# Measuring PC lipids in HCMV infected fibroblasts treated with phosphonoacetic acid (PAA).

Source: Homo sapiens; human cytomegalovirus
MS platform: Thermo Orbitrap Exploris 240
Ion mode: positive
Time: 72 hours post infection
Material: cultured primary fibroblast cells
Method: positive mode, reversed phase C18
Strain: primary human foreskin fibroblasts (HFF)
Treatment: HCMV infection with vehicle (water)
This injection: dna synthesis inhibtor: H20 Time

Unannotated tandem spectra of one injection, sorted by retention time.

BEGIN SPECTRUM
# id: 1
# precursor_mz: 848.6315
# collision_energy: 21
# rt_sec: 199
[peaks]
mz: 119.883, int: 12
mz: 203.085, int: 100
mz: 207.108, int: 11
mz: 292.911, int: 14
mz: 442.026, int: 17
mz: 651.341, int: 14
mz: 789.482, int: 13
mz: 793.575, int: 14
mz: 848.629, int: 45
END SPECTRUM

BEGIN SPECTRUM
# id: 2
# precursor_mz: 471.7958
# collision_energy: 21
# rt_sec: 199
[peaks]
mz: 72.876, int: 19
mz: 74.051, int: 15
mz: 203.086, int: 100
mz: 295.785, int: 19
mz: 305.868, int: 17
mz: 386.749, int: 17
END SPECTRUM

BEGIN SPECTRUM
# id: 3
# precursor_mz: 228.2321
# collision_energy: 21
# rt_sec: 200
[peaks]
mz: 52.976, int: 5
mz: 75.938, int: 5
mz: 147.049, int: 6
mz: 202.090, int: 8
mz: 228.232, int: 100
END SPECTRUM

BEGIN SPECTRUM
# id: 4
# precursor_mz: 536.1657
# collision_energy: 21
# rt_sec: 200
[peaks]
mz: 76.096, int: 27
mz: 253.036, int: 41
mz: 299.062, int: 63
mz: 306.808, int: 33
mz: 503.109, int: 39
mz: 536.165, int: 100
END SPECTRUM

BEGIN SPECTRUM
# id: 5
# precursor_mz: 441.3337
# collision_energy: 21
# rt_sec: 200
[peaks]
mz: 60.829, int: 11
mz: 94.420, int: 12
mz: 203.086, int: 9
mz: 204.410, int: 11
mz: 353.671, int: 9
mz: 441.334, int: 100
END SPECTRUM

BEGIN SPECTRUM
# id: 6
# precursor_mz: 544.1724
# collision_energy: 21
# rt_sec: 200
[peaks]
mz: 69.931, int: 56
mz: 80.948, int: 100
mz: 104.117, int: 67
mz: 205.198, int: 59
mz: 243.077, int: 67
mz: 346.974, int: 75
END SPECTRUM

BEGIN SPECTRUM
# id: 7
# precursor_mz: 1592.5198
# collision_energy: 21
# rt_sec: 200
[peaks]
mz: 175.766, int: 15
mz: 202.078, int: 100
mz: 203.083, int: 18
mz: 361.591, int: 13
mz: 387.728, int: 12
mz: 395.917, int: 16
mz: 451.329, int: 13
mz: 658.056, int: 12
END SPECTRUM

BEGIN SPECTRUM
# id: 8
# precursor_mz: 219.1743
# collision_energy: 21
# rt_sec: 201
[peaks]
mz: 58.908, int: 4
mz: 62.899, int: 4
mz: 114.113, int: 4
mz: 160.146, int: 4
mz: 161.103, int: 4
mz: 163.147, int: 4
mz: 202.078, int: 32
mz: 216.824, int: 4
mz: 219.174, int: 100
END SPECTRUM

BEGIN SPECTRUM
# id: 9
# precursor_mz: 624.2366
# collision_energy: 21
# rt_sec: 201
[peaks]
mz: 117.045, int: 34
mz: 126.895, int: 32
mz: 203.085, int: 48
mz: 221.085, int: 85
mz: 225.044, int: 35
mz: 239.096, int: 44
mz: 369.124, int: 34
mz: 624.238, int: 100
END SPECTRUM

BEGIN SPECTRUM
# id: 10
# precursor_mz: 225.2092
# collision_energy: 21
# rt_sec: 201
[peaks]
mz: 88.112, int: 18
mz: 100.112, int: 43
mz: 102.128, int: 100
END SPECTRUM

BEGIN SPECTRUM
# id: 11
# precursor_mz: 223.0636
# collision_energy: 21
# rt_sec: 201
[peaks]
mz: 51.922, int: 8
mz: 103.965, int: 9
mz: 104.000, int: 8
mz: 134.856, int: 9
mz: 149.023, int: 27
mz: 174.959, int: 10
mz: 207.032, int: 12
mz: 223.063, int: 100
END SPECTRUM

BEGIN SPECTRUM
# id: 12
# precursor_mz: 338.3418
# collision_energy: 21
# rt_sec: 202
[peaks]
mz: 81.915, int: 8
mz: 133.831, int: 8
mz: 203.085, int: 13
mz: 256.263, int: 11
mz: 338.342, int: 100
END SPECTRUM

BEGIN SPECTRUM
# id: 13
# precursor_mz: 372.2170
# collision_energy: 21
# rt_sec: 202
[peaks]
mz: 73.047, int: 32
mz: 80.948, int: 15
mz: 128.875, int: 13
mz: 184.839, int: 14
mz: 286.010, int: 30
mz: 287.008, int: 21
mz: 356.070, int: 100
mz: 357.067, int: 18
END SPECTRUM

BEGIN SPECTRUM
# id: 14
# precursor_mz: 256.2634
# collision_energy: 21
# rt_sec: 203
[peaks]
mz: 194.009, int: 2
mz: 203.085, int: 1
mz: 256.263, int: 100
END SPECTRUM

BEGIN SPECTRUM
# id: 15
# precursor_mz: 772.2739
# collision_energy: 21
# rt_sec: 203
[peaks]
mz: 103.084, int: 58
mz: 159.003, int: 56
mz: 221.085, int: 67
mz: 249.256, int: 49
mz: 772.274, int: 100
END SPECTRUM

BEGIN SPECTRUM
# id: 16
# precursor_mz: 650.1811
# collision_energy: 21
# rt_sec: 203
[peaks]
mz: 78.954, int: 77
mz: 140.828, int: 85
mz: 165.866, int: 74
mz: 257.057, int: 83
mz: 286.250, int: 85
mz: 336.743, int: 86
mz: 364.778, int: 87
mz: 452.984, int: 100
mz: 506.450, int: 92
END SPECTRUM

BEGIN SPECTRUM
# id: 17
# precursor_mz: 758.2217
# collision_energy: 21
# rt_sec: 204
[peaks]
mz: 91.057, int: 3
mz: 122.159, int: 2
mz: 149.045, int: 9
mz: 167.055, int: 4
mz: 215.122, int: 2
mz: 221.084, int: 3
mz: 225.042, int: 5
mz: 239.095, int: 6
mz: 240.736, int: 2
mz: 281.051, int: 13
mz: 299.042, int: 3
mz: 299.062, int: 40
mz: 341.019, int: 3
mz: 344.976, int: 3
mz: 355.070, int: 13
mz: 359.028, int: 15
mz: 415.038, int: 17
mz: 429.089, int: 15
mz: 450.676, int: 3
mz: 496.963, int: 2
mz: 503.108, int: 12
mz: 758.221, int: 100
END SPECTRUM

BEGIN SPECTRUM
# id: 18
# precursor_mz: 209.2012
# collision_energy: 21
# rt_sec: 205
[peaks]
mz: 101.968, int: 2
mz: 149.023, int: 3
mz: 188.942, int: 2
mz: 191.107, int: 2
mz: 209.201, int: 100
END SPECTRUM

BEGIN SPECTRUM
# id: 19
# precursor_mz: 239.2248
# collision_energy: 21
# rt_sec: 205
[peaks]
mz: 89.060, int: 9
mz: 102.128, int: 100
END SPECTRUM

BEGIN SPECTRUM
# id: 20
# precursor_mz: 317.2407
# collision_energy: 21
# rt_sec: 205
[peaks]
mz: 80.948, int: 36
mz: 84.005, int: 38
mz: 102.128, int: 100
mz: 198.216, int: 32
mz: 274.823, int: 37
mz: 291.796, int: 32
mz: 299.161, int: 39
END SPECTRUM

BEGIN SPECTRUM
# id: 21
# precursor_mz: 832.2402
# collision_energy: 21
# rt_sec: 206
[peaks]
mz: 130.039, int: 4
mz: 149.045, int: 5
mz: 221.085, int: 11
mz: 239.095, int: 12
mz: 281.051, int: 5
mz: 299.062, int: 14
mz: 355.069, int: 47
mz: 359.030, int: 4
mz: 381.224, int: 4
mz: 415.038, int: 7
mz: 429.088, int: 11
mz: 491.130, int: 5
mz: 516.404, int: 4
mz: 727.702, int: 5
mz: 832.239, int: 100
END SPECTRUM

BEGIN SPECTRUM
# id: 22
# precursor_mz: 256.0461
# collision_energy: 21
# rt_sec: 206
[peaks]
mz: 194.009, int: 76
mz: 203.085, int: 36
mz: 256.046, int: 100
END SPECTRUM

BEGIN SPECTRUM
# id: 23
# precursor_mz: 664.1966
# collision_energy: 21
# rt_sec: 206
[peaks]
mz: 133.086, int: 100
mz: 220.983, int: 72
mz: 306.695, int: 69
mz: 331.328, int: 91
mz: 500.265, int: 76
END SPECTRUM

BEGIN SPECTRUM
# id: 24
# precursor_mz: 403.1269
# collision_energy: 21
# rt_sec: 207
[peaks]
mz: 90.977, int: 13
mz: 105.853, int: 12
mz: 203.086, int: 100
mz: 262.971, int: 16
mz: 276.986, int: 74
mz: 281.967, int: 12
mz: 349.165, int: 14
mz: 359.068, int: 13
mz: 403.125, int: 26
END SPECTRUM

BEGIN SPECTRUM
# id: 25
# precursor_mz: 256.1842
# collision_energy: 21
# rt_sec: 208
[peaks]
mz: 88.076, int: 4
mz: 194.009, int: 12
mz: 203.086, int: 10
mz: 256.184, int: 100
END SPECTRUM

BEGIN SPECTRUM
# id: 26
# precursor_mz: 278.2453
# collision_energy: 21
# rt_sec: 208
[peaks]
mz: 54.983, int: 11
mz: 90.977, int: 26
mz: 111.065, int: 13
mz: 149.023, int: 63
mz: 202.078, int: 100
mz: 203.085, int: 27
mz: 278.246, int: 85
END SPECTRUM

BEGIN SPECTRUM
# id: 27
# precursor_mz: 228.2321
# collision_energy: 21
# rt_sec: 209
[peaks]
mz: 50.889, int: 4
mz: 53.936, int: 5
mz: 54.647, int: 4
mz: 76.215, int: 5
mz: 124.185, int: 5
mz: 125.609, int: 5
mz: 133.613, int: 4
mz: 228.232, int: 100
END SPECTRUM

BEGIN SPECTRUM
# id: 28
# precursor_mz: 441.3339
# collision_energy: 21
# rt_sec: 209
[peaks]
mz: 79.064, int: 11
mz: 123.083, int: 11
mz: 202.078, int: 66
mz: 203.086, int: 16
mz: 325.851, int: 10
mz: 430.097, int: 11
mz: 441.334, int: 100
END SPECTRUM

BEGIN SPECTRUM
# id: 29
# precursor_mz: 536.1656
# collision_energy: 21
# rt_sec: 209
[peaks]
mz: 168.846, int: 39
mz: 183.991, int: 39
mz: 199.253, int: 38
mz: 299.061, int: 100
mz: 303.168, int: 40
mz: 317.104, int: 42
mz: 536.163, int: 92
END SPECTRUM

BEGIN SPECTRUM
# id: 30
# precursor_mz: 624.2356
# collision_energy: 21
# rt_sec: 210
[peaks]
mz: 116.920, int: 26
mz: 169.218, int: 24
mz: 172.987, int: 27
mz: 203.085, int: 28
mz: 221.085, int: 27
mz: 239.095, int: 29
mz: 295.104, int: 37
mz: 303.792, int: 24
mz: 428.811, int: 24
mz: 496.992, int: 24
mz: 521.829, int: 28
mz: 624.235, int: 100
END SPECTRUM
